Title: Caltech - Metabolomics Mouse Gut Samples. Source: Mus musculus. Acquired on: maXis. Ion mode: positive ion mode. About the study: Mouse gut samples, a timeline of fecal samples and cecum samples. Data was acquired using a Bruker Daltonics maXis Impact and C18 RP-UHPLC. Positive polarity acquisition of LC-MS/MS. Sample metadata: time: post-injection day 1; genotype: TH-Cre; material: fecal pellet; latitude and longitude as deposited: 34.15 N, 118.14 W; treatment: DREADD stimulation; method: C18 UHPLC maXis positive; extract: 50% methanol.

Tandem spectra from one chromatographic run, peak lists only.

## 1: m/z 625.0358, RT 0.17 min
393.9734 : 3%
475.9952 : 3%
477.9904 : 4%
540.0078 : 14%
558.0171 : 4%
622.0285 : 100%
623.0319 : 20%

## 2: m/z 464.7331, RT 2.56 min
84.0798 : 19%
86.0976 : 21%
110.0712 : 19%
147.1100 : 24%
191.1179 : 42%
201.1226 : 52%
296.1581 : 52%
318.2179 : 74%
320.1926 : 34%
362.2088 : 100%
380.2133 : 32%
423.2606 : 48%
425.2396 : 55%

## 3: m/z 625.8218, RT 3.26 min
413.9746 : 3%
455.9852 : 3%
475.9999 : 4%
477.9928 : 6%
540.0049 : 9%
541.0090 : 13%
558.0140 : 4%
559.0232 : 5%
622.0297 : 49%
623.0328 : 100%
624.0333 : 21%

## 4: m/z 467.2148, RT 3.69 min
386.2001 : 5%
467.2156 : 100%

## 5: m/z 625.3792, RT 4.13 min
477.9896 : 5%
540.0051 : 11%
541.0061 : 3%
558.0193 : 4%
622.0286 : 100%
623.0317 : 25%
625.3770 : 3%

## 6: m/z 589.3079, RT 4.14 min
343.1659 : 100%
344.1729 : 94%
345.1757 : 9%
466.2349 : 5%
467.2410 : 4%
468.2488 : 20%
469.2564 : 11%

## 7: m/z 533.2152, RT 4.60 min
142.9385 : 100%
144.9342 : 3%
160.9520 : 3%
413.2675 : 15%
414.2680 : 7%
415.3254 : 10%
416.3266 : 5%
417.2380 : 16%
418.2405 : 6%
435.2525 : 6%
533.2150 : 19%

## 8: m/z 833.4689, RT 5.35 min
833.4647 : 100%

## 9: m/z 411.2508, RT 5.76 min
411.2017 : 3%
411.2511 : 100%

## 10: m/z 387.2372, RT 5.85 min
329.2278 : 18%
387.2368 : 100%

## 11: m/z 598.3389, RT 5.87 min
162.0540 : 100%
190.0480 : 48%
191.0557 : 5%
199.1512 : 8%
208.0608 : 78%
209.0644 : 17%
245.1551 : 5%
261.1894 : 5%
355.2637 : 68%
356.2653 : 20%
577.2925 : 7%
595.4057 : 9%

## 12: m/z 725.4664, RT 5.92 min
725.4653 : 100%

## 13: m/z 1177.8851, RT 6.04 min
339.2693 : 6%
357.2795 : 100%
358.2820 : 28%
359.2846 : 4%
373.2758 : 4%
375.2907 : 17%
376.2907 : 4%
785.5919 : 8%
786.5924 : 6%

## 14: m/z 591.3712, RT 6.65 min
299.1355 : 2%
533.3663 : 10%
534.3760 : 2%
591.3696 : 100%

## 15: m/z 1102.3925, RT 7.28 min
481.3690 : 37%
482.3721 : 12%
644.0107 : 100%
645.0142 : 10%
646.0002 : 4%

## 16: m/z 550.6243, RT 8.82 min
298.3438 : 5%
550.6301 : 100%

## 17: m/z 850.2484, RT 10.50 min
223.0647 : 25%
267.0016 : 12%
281.0504 : 25%
285.0091 : 19%
297.0831 : 16%
299.0643 : 18%
300.0599 : 15%
341.0204 : 20%
355.0721 : 100%
356.0709 : 49%
357.0588 : 13%
358.0695 : 12%
359.0268 : 18%
371.1032 : 35%
372.1025 : 13%
373.0948 : 14%
429.0926 : 28%
430.0947 : 12%

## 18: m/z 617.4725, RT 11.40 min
393.9608 : 4%
455.9911 : 4%
477.9928 : 4%
540.0085 : 19%
559.5170 : 100%
560.5222 : 31%
561.5280 : 7%
615.5837 : 7%

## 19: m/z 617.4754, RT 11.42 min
272.9778 : 5%
352.9576 : 4%
393.9713 : 6%
415.9745 : 5%
455.9898 : 6%
475.9890 : 6%
477.9902 : 11%
539.9998 : 11%
558.0173 : 4%
559.5191 : 100%
559.5775 : 6%
560.5245 : 44%
561.5267 : 6%
615.5732 : 6%

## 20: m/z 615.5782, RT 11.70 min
559.5064 : 3%
615.5818 : 100%

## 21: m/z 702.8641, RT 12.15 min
158.9645 : 23%
226.9518 : 100%
294.9375 : 9%
362.9279 : 21%
430.9138 : 4%

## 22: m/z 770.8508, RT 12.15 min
90.9765 : 4%
158.9635 : 19%
226.9518 : 100%
294.9355 : 5%
362.9259 : 22%
430.9152 : 16%
